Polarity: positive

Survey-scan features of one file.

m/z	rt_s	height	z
443.327	973	9.9e1	-
613.508	973	9.4e1	-
455.407	973	9.1e1	-
545.467	973	8.8e1	-
596.592	973	8.1e1	-
365.281	973	7.5e1	-
525.510	973	7.3e1	-
655.538	973	7.0e1	-
397.333	973	6.5e1	-
251.190	973	5.6e1	-
483.365	973	5.3e1	-
472.366	973	4.8e1	-
413.377	973	4.1e1	-
679.662	973	3.8e1	-
438.372	973	1.3e2	-
439.384	973	1.2e2	-
632.600	973	1.1e2	-
700.575	973	9.4e1	-
641.521	973	8.0e1	-
457.348	973	7.6e1	-
498.485	973	7.3e1	-
512.514	973	6.9e1	-
484.484	973	5.6e1	-
612.620	973	4.6e1	-
228.192	973	4.3e1	-
604.562	974	1.3e2	-
602.539	974	1.1e2	-
504.423	974	9.2e1	-
411.351	974	9.1e1	-
662.641	974	6.2e1	-
677.539	974	4.8e1	-
420.352	974	3.9e1	-
615.496	974	1.4e2	-
559.460	974	1.2e2	-
582.574	974	1.1e2	-
380.315	974	8.6e1	-
627.518	974	7.7e1	-
268.220	974	7.1e1	-
394.340	974	6.1e1	-
493.437	975	1.3e2	-
547.483	975	1.1e2	-
616.563	975	1.0e2	-
581.561	975	1.0e2	-
518.448	975	9.1e1	-
338.333	975	8.2e1	-
497.463	975	7.0e1	-
711.601	975	6.2e1	-
291.248	975	5.9e1	-
403.290	975	4.7e1	-
284.288	975	4.3e1	-
479.418	975	1.4e2	-
475.386	975	1.3e2	-
509.457	975	1.3e2	-
601.498	975	1.2e2	-
670.563	975	9.8e1	-
448.371	975	7.5e1	-
676.645	975	6.7e1	-
485.376	976	1.4e2	-
571.460	976	1.2e2	-
501.398	976	1.2e2	-
464.398	976	1.0e2	-
650.634	976	9.1e1	-
598.487	976	8.7e1	-
273.164	976	7.7e1	-
149.023	976	6.6e1	-
407.330	976	6.2e1	-
474.375	976	6.2e1	-
638.648	976	5.9e1	-
385.285	976	5.8e1	-
680.574	976	5.3e1	-
638.536	976	4.8e1	-
470.354	976	3.9e1	-
423.346	976	1.1e2	-
613.497	976	1.1e2	-
481.434	976	1.1e2	-
632.585	976	1.1e2	-
541.436	976	1.1e2	-
551.511	976	1.0e2	-
642.542	976	1.0e2	-
409.343	976	7.5e1	-
412.367	976	5.4e1	-
688.654	976	5.0e1	-
431.327	976	4.6e1	-
703.546	977	6.9e1	-
674.645	977	5.8e1	-
419.327	977	5.8e1	-
140.996	977	4.8e1	-
103.956	977	4.6e1	-
341.279	977	4.2e1	-
503.414	977	1.4e2	-
515.411	977	1.1e2	-
648.622	977	9.5e1	-
478.410	977	9.1e1	-
593.154	977	8.1e1	-
625.510	977	7.1e1	-
645.215	977	6.7e1	-
547.401	977	5.8e1	-
373.093	977	4.4e1	-
223.985	977	3.7e1	-
438.381	978	1.4e2	-
633.149	978	1.2e2	-
556.436	978	1.1e2	-
634.151	978	9.0e1	-
582.576	978	8.7e1	-
597.491	978	8.2e1	-
664.651	978	7.8e1	-
313.231	978	6.8e1	-
710.613	978	6.0e1	-
635.146	978	5.5e1	-
102.089	978	5.5e1	-
338.338	978	4.8e1	-
745.589	978	4.3e1	-
556.447	978	1.4e2	-
535.479	978	1.2e2	-
634.616	978	1.0e2	-
490.416	978	8.4e1	-
553.534	978	8.1e1	-
611.165	978	7.1e1	-
365.287	978	6.2e1	-
397.339	978	6.1e1	-
649.114	978	6.0e1	-
707.489	978	4.9e1	-
713.603	978	4.6e1	-
322.285	978	4.2e1	-
532.458	979	1.2e2	-
571.468	979	1.2e2	-
629.512	979	1.1e2	-
525.497	979	7.7e1	-
367.304	979	7.0e1	-
413.367	979	5.0e1	-
702.682	979	4.3e1	-
508.465	979	1.3e2	-
542.426	979	1.3e2	-
589.497	979	1.3e2	-
620.588	979	1.2e2	-
473.361	979	1.2e2	-
565.526	979	1.1e2	-
530.438	979	1.0e2	-
464.405	979	9.6e1	-
670.583	979	9.3e1	-
539.517	979	8.2e1	-
525.417	979	8.2e1	-
698.600	979	8.1e1	-
650.646	979	7.7e1	-
673.567	979	6.6e1	-
512.509	979	6.6e1	-
603.449	979	5.3e1	-
495.446	980	1.3e2	-
425.368	980	1.0e2	-
366.312	980	9.8e1	-
514.413	980	6.6e1	-
460.364	980	6.3e1	-
674.505	980	6.1e1	-
683.565	980	5.6e1	-
352.295	980	4.9e1	-
704.691	980	4.9e1	-
718.704	980	4.0e1	-
617.515	980	1.4e2	-
546.483	980	1.1e2	-
563.514	980	9.3e1	-
666.641	980	7.7e1	-
497.468	980	7.3e1	-
354.283	980	7.1e1	-
470.446	980	6.2e1	-
575.415	980	6.1e1	-
719.419	980	6.0e1	-
672.518	980	5.6e1	-
217.100	980	5.0e1	-
718.520	980	4.0e1	-
463.384	981	1.4e2	-
586.483	981	1.3e2	-
576.535	981	1.3e2	-
697.431	981	1.2e2	-
436.375	981	1.0e2	-
602.552	981	8.7e1	-
393.313	981	6.9e1	-
581.472	981	6.7e1	-
596.494	981	6.0e1	-
402.288	981	4.9e1	-
369.309	981	4.5e1	-
507.449	981	1.4e2	-
498.397	981	1.4e2	-
519.442	981	1.2e2	-
616.456	981	1.0e2	-
582.582	981	9.1e1	-
408.350	981	8.3e1	-
631.499	981	8.3e1	-
476.404	981	7.8e1	-
676.649	981	7.6e1	-
533.362	981	7.6e1	-
462.393	981	7.5e1	-
633.606	981	5.7e1	-
498.496	981	5.5e1	-
610.180	981	4.2e1	-
608.593	982	1.2e2	-
441.355	982	1.2e2	-
504.431	982	8.7e1	-
644.495	982	7.5e1	-
355.292	982	6.8e1	-
747.571	982	5.8e1	-
